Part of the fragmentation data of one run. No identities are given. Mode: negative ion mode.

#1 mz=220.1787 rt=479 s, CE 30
59.014 : 80
60.017 : 6
61.018 : 8
61.988 : 11
172.958 : 3
174.992 : 4
175.996 : 4
176.997 : 5
178.985 : 22
218.006 : 3
220.179 : 100

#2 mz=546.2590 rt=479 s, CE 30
59.014 : 4
61.988 : 100
141.017 : 4
154.947 : 4

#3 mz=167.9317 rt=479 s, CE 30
61.988 : 72
76.970 : 10
82.954 : 100
84.951 : 10
94.981 : 4
125.097 : 11
149.009 : 9
150.989 : 5
153.007 : 3
166.051 : 3
167.932 : 3

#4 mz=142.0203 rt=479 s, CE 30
59.014 : 100
60.017 : 3

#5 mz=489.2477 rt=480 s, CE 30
59.014 : 3
61.988 : 4
80.917 : 2
82.954 : 100
84.951 : 12

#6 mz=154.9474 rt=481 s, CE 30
59.014 : 100
60.017 : 3
73.030 : 2
94.981 : 3
113.061 : 4
154.947 : 46

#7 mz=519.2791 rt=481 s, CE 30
59.014 : 3
61.988 : 5
68.996 : 37
112.986 : 100
113.989 : 2
154.947 : 6

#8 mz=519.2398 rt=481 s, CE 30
59.014 : 3
61.988 : 4
68.996 : 39
112.986 : 100
154.947 : 6

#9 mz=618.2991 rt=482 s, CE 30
61.988 : 100
226.987 : 6
227.986 : 3
228.984 : 4
466.256 : 3
467.252 : 3
557.304 : 2

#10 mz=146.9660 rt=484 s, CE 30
61.988 : 100

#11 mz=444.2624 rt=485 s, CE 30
59.014 : 100
60.979 : 16
61.001 : 10
61.988 : 48
91.918 : 36
225.966 : 12
413.127 : 12
424.062 : 13

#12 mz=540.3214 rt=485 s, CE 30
59.014 : 27
61.988 : 100
389.253 : 4
478.328 : 4
479.326 : 3

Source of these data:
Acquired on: Thermo Q Exactive Orbitrap
Preparation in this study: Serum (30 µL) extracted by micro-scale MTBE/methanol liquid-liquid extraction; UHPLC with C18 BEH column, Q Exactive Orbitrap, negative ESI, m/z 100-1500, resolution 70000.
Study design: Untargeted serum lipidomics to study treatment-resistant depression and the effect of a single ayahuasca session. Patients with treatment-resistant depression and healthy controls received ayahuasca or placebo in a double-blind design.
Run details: run type: pooled QC; chromatography: Reversed phase; ACQUITY UPLC BEH C18 (50 x 2.1 mm, 1.7 µm); material: Blood (serum)
Data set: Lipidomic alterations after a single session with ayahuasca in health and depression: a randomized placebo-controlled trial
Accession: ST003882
